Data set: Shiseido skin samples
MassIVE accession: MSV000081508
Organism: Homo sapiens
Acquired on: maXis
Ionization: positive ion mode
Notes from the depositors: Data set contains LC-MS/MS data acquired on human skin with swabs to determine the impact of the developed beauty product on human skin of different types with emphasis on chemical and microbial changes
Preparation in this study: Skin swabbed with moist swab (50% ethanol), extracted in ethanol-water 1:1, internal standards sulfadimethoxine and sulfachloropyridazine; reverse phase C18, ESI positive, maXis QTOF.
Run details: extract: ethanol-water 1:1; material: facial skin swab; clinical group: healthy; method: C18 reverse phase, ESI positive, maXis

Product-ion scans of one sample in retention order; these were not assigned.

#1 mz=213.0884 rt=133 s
95.0858|6%, 123.0378|9%, 132.0444|4%, 147.0571|4%, 155.0207|4%, 160.0583|30%, 167.0655|10%, 167.9666|4%, 175.9577|4%, 182.0739|9%, 186.0104|4%, 207.0183|4%, 211.0761|4%, 213.0890|100%

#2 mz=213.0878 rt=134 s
99.9980|9%, 123.0380|14%, 132.0402|25%, 138.0455|15%, 143.0044|13%, 146.0752|7%, 160.0588|29%, 162.0040|11%, 167.0657|49%, 171.0020|13%, 175.9310|10%, 182.0698|14%, 195.1189|29%, 213.0882|100%

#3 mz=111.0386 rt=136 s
79.0195|100%, 88.0233|66%, 94.8810|27%, 96.0116|36%, 96.0826|12%

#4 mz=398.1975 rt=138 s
160.0541|7%, 182.0683|7%, 235.1007|100%, 277.1004|5%, 327.1998|5%, 365.1457|12%

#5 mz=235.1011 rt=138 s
123.0322|5%, 145.0583|5%, 160.0569|19%, 180.9178|4%, 182.0690|33%, 183.0768|5%, 189.0762|8%, 193.0644|6%, 205.0775|5%, 208.9283|4%, 213.0807|6%, 235.1013|100%

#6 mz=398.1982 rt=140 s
133.0845|36%, 145.0862|29%, 160.0584|10%, 163.0979|13%, 167.0616|8%, 177.1165|7%, 182.0673|7%, 189.1104|12%, 207.1197|7%, 235.1013|100%, 236.1000|8%, 295.1762|9%, 327.2004|14%, 365.1449|38%

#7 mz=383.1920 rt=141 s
189.0757|17%, 219.0507|20%, 220.0944|100%, 221.0955|22%, 223.1084|18%, 234.1409|21%, 251.1218|16%, 252.1561|36%, 280.1473|17%, 285.1765|17%, 335.0577|20%, 365.2295|23%, 369.2160|16%, 374.1820|17%

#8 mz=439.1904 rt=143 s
257.1111|4%, 263.0712|3%, 268.8490|2%, 307.1024|2%, 351.1371|3%, 365.9890|2%, 378.1077|2%, 395.1585|4%, 403.8565|2%, 414.0176|2%, 419.1188|2%, 419.8481|2%, 437.2054|4%, 439.1944|100%

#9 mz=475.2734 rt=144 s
89.0586|4%, 101.0600|13%, 133.0865|14%, 145.0873|13%, 177.1104|5%, 181.1070|3%, 189.1142|9%, 195.1189|3%, 207.1230|5%, 272.1279|3%, 295.1707|3%, 307.1703|4%, 313.1902|5%, 475.2755|100%

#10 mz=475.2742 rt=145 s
89.0602|5%, 101.0586|6%, 133.0861|17%, 145.0847|12%, 163.0957|5%, 177.1134|5%, 189.1101|5%, 195.1228|3%, 207.1203|10%, 219.1264|5%, 263.1495|4%, 295.1794|3%, 387.2292|3%, 475.2726|100%

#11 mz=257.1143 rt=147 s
90.0649|5%, 95.0873|5%, 138.0428|5%, 160.0541|10%, 167.0625|8%, 175.9957|5%, 182.0680|22%, 189.0810|5%, 202.1034|6%, 204.0803|16%, 212.0372|4%, 235.0997|7%, 239.1450|7%, 257.1161|100%

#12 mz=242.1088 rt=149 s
132.0438|1%, 145.0488|1%, 167.0632|4%, 176.0715|2%, 189.0751|1%, 193.0345|1%, 198.0827|5%, 207.0556|2%, 211.0889|1%, 219.0516|1%, 220.0955|13%, 225.0677|1%, 233.0667|1%, 242.1097|100%

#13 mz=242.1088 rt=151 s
145.0532|3%, 152.0622|2%, 154.0542|2%, 167.0658|7%, 174.0702|3%, 181.0424|1%, 189.0414|1%, 189.0781|9%, 198.0848|3%, 219.0490|2%, 220.0974|12%, 225.0728|1%, 233.1043|2%, 242.1100|100%

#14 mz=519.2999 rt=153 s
89.0590|8%, 101.0601|8%, 133.0861|30%, 145.0869|7%, 151.0956|5%, 171.1001|5%, 313.1793|5%, 413.2393|6%, 475.2826|5%, 498.4987|6%, 498.9897|5%, 507.4931|14%, 507.9925|5%, 519.2993|100%

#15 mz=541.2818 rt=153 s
177.1077|2%, 189.0435|2%, 207.0558|2%, 218.9511|2%, 233.0711|2%, 251.0804|3%, 277.0935|4%, 328.1352|2%, 338.1587|2%, 453.2007|17%, 454.2021|3%, 499.1356|3%, 513.9772|2%, 541.2830|100%

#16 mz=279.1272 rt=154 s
123.0474|11%, 149.0321|10%, 154.0538|13%, 159.0344|10%, 167.0657|30%, 175.0405|10%, 182.0668|27%, 189.0418|12%, 193.0639|11%, 204.0866|17%, 231.1064|10%, 254.9681|11%, 269.9287|8%, 279.1272|100%

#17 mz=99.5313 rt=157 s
79.0211|41%, 88.0235|100%, 90.5251|49%, 97.0284|40%, 99.5302|31%

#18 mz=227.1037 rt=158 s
113.0246|4%, 131.0330|8%, 169.0249|8%, 173.0546|6%, 175.0868|7%, 183.0777|14%, 184.9666|4%, 189.9474|7%, 191.0525|9%, 192.1208|9%, 205.0917|17%, 207.0845|9%, 217.0063|10%, 227.1033|100%

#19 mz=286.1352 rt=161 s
175.0319|1%, 176.0687|2%, 189.0445|2%, 189.0770|2%, 198.0816|2%, 219.0547|3%, 233.0674|4%, 237.0593|1%, 239.0947|1%, 242.1109|2%, 262.9672|1%, 264.1219|12%, 268.1603|2%, 286.1356|100%

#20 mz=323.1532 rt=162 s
175.0242|3%, 189.0429|3%, 189.0790|4%, 198.0844|4%, 204.0842|5%, 211.0891|2%, 226.0951|12%, 233.0694|4%, 233.1028|6%, 248.1098|9%, 249.1181|2%, 270.1220|6%, 292.1360|2%, 323.1542|100%

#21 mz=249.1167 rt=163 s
110.9744|1%, 161.0639|4%, 162.0683|1%, 174.0725|1%, 183.0777|2%, 189.0423|5%, 196.0855|3%, 203.1417|2%, 205.0886|3%, 207.0498|1%, 227.1052|11%, 228.1055|1%, 233.0683|6%, 249.1170|100%

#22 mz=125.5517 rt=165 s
84.9594|57%, 97.0071|100%, 106.9933|55%

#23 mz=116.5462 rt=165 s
96.0305|24%, 105.0400|19%, 108.9587|18%, 114.0452|100%

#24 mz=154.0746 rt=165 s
105.0411|11%, 108.0045|17%, 112.9930|10%, 114.0438|35%, 117.0879|15%, 118.0959|9%, 124.9968|13%, 125.0534|11%, 133.9797|21%, 134.0547|12%, 137.1029|11%, 144.0286|13%, 151.0271|11%, 154.0761|100%

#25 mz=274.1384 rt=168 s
89.0593|18%, 149.0397|16%, 193.0629|36%, 198.0925|15%, 215.0181|16%, 219.0815|21%, 250.1273|11%, 250.9351|12%, 251.1128|16%, 255.0475|15%, 258.1038|10%, 263.1099|17%, 272.1291|16%, 274.1381|100%

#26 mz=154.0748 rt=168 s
97.0360|5%, 105.0373|12%, 114.0457|17%, 123.0727|5%, 123.9995|5%, 125.0011|3%, 132.0037|5%, 133.0163|11%, 134.0559|5%, 134.9873|3%, 149.0055|4%, 151.0275|13%, 154.0744|100%

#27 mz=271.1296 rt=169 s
183.0789|3%, 189.0446|4%, 207.0541|7%, 218.0982|3%, 233.0737|10%, 234.9483|14%, 236.9499|3%, 249.1203|14%, 251.0816|5%, 252.9665|10%, 253.1186|4%, 255.0452|4%, 257.7686|3%, 271.1303|100%

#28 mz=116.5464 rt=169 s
105.0378|75%, 114.0444|100%, 116.5444|22%

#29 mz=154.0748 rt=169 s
91.0552|3%, 96.0353|4%, 101.0625|5%, 105.0366|10%, 112.0264|4%, 114.0426|5%, 115.0089|7%, 116.0593|4%, 125.0516|5%, 131.0184|3%, 131.9741|3%, 133.0185|5%, 134.0604|5%, 154.0737|100%

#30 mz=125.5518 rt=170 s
84.9586|17%, 88.9508|29%, 89.9610|22%, 96.0348|17%, 97.0089|15%, 97.9940|15%, 105.0387|100%, 106.9656|22%, 106.9917|18%, 107.9544|27%, 107.9747|17%, 114.0459|53%, 115.0095|16%
